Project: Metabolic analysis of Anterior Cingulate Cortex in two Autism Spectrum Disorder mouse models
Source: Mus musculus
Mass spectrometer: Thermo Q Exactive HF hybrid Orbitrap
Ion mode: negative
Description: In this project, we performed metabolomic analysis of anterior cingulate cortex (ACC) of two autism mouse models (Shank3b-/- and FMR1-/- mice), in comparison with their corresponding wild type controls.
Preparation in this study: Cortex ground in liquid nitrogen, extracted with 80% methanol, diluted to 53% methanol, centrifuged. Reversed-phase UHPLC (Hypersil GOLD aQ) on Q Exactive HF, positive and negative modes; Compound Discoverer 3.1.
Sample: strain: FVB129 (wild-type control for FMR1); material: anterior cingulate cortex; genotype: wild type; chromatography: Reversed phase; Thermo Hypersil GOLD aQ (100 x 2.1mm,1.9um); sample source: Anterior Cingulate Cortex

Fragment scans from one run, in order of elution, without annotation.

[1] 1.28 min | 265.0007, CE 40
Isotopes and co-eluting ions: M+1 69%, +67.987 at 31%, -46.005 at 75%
m/z: 124.0080 78.9590 222.9890 204.9765 96.9707
rel_int: 9999 5336 4987 4597 4392

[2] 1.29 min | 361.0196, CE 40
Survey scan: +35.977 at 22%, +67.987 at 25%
m/z: 59.0140 141.0171 302.2946 341.8917 114.8953
rel_int: 9999 4799 4616 3427 2876

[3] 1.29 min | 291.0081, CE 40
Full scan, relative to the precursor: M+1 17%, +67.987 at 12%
m/z: 59.0141 127.0017 141.0173 149.1376 112.9927
rel_int: 9999 8080 3723 2544 2267

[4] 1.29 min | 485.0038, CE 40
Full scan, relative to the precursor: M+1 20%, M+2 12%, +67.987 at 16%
m/z: 59.0140 141.0172 302.2800 241.0817 443.0557
rel_int: 9999 9999 4460 3615 3191

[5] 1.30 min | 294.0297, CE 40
m/z: 88.0408 130.0618 212.0665 64.3368 51.7112 96.3843 101.1467 71.5985 184.7243 122.5919
rel_int: 9999 5258 2697 1301 1176 1108 1096 1083 1050 1040

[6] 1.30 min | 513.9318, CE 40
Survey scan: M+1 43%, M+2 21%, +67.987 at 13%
m/z: 59.0140 302.2848 235.9738 262.0452 67.8881
rel_int: 9999 6552 5507 3508 3178

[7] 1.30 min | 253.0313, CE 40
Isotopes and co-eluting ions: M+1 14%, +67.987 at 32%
m/z: 89.0245 104.2276 90.2141 84.5700 68.1428
rel_int: 9999 3229 2736 2219 2183

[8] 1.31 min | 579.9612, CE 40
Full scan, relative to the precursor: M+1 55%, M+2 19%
m/z: 59.0141 172.9665 87.9572 142.0201
rel_int: 9999 7807 6606 6503

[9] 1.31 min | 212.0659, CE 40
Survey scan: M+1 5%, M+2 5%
m/z: 88.0406 130.0626
rel_int: 9999 2367

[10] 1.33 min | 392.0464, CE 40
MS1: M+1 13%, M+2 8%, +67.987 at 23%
m/z: 88.0407 130.0629 212.0658 302.2886
rel_int: 9999 4799 4765 3642

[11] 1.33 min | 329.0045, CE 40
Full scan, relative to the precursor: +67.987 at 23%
m/z: 204.9798 247.0007 222.9890 143.9500 298.0096 175.9397 94.9978 107.9267
rel_int: 9999 9096 7475 4292 3200 2998 2966 2680

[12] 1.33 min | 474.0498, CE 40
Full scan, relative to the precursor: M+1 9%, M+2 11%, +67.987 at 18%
m/z: 88.0407 130.0621 212.0660 129.8689 302.2964 469.3222 59.0143 141.0172 449.4650
rel_int: 9999 4692 4421 3137 3071 3039 2905 2829 2605

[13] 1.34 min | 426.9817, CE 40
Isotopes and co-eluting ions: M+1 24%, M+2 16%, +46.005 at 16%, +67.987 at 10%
m/z: 59.0139 247.0028 222.9892 302.2974 106.9198 110.1512
rel_int: 9999 9506 5634 5043 4802 4387

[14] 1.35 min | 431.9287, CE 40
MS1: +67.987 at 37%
m/z: 59.0138 235.9749 136.3174 274.5643 362.4218 97.5571
rel_int: 9999 6059 4038 4011 3830 3115

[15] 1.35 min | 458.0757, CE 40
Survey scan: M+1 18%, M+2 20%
m/z: 302.2856 202.9814 88.0408 208.8832 150.9588 201.0875 89.9428 64.9736 130.0622 61.9017
rel_int: 9999 4829 4609 4553 3999 3742 3403 3296 3217 3108

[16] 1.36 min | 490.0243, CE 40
m/z: 337.9167 339.2740 192.8448 220.0806
rel_int: 9999 8671 8476 8329

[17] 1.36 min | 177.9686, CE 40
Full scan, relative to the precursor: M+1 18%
m/z: 59.0140 90.9239
rel_int: 9999 426

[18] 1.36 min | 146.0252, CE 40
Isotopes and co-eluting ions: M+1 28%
m/z: 146.0252 102.0568 75.7065 55.8397
rel_int: 9999 775 641 537

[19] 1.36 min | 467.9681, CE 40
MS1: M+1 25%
m/z: 59.0140 221.9584 302.2844 177.9677 269.0329 235.9756 191.0899 127.0017 101.9134
rel_int: 9999 4746 3310 3174 2678 2612 2578 2544 2385

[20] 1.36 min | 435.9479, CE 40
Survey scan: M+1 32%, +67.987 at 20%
m/z: 229.9291 211.9181 96.5274 57.8412
rel_int: 9999 7572 7475 6220

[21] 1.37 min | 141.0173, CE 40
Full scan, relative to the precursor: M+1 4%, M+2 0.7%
m/z: 59.0140
rel_int: 9999

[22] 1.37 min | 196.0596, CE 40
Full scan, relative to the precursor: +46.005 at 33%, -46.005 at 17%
m/z: 114.0564 128.0363 165.5521 175.3079 86.7882
rel_int: 9999 2012 757 752 685

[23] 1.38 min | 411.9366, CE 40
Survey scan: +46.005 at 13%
m/z: 59.0140 235.9734 302.2778 193.1476 249.0638 215.1095 332.3390 73.0345 405.8011 310.9727
rel_int: 9999 6367 2401 2309 2178 2074 2074 2071 2043 1852

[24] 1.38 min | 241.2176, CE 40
m/z: 59.0140 241.2182 197.6141 108.5489 97.4979 101.1394 52.5305 50.2751
rel_int: 9999 4609 880 748 745 735 734 724

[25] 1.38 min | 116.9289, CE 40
m/z: 116.9289 99.9261 100.9262
rel_int: 9999 3344 616

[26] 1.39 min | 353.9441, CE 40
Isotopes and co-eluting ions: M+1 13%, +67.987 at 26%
m/z: 211.9202 229.9319 167.9302 149.1268 188.0600 292.1712 97.0851
rel_int: 9999 7597 6723 5239 5224 4687 4494

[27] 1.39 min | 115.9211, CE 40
m/z: 115.9210 99.9261
rel_int: 9999 4128

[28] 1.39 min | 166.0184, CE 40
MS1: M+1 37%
m/z: 166.0184 79.9576 106.9810 80.9652 124.0072
rel_int: 9999 4360 1931 1037 617

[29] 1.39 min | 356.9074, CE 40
m/z: 59.0138 286.9011 81.9804 341.8598 331.0863
rel_int: 9999 8319 7817 7480 6850

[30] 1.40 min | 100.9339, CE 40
m/z: 100.9339 62.9965
rel_int: 9999 552

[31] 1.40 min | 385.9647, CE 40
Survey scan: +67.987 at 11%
m/z: 59.0141 177.9683 235.9745 127.0020 98.9100 50.0533 79.9209 50.0503
rel_int: 9999 4760 2988 2595 2151 2132 1981 1852

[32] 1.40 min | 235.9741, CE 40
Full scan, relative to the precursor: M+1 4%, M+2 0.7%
m/z: 59.0140 191.9846 235.9743
rel_int: 9999 832 493

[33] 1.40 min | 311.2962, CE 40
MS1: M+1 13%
m/z: 311.2958 82.0340 122.6134 71.3831 59.4908 171.2527 108.4606 79.2692
rel_int: 9999 2903 2773 2585 2309 2292 2223 2210

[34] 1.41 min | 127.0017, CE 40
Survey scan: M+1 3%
m/z: 59.0140 60.9107 99.0566 103.0710
rel_int: 9999 1293 1113 1094

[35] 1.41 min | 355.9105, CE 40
m/z: 59.0139 177.9676 245.9361 95.0323 277.2445 351.2491
rel_int: 9999 7035 6332 6215 5961 5883

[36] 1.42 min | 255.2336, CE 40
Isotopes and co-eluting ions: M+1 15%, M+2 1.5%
m/z: 255.2337 255.3128 255.1705
rel_int: 9999 115 105

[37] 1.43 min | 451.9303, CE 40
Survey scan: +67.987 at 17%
m/z: 59.0140 302.3101 229.9299 307.9485 235.9731 149.1265 411.4166 145.0800
rel_int: 9999 5781 4853 3586 3103 3037 3034 3027

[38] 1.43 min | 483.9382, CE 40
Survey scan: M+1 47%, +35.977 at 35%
m/z: 302.2786 59.0140 72.9922 100.0440
rel_int: 9999 6967 5395 4919

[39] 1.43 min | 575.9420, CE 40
m/z: 234.9765 121.1971 87.7122 68.5591 125.9924 261.3910 90.4310
rel_int: 9999 9037 8998 8612 7983 7817 7441

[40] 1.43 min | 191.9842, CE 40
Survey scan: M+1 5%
m/z: 59.0140 107.9267
rel_int: 9999 546
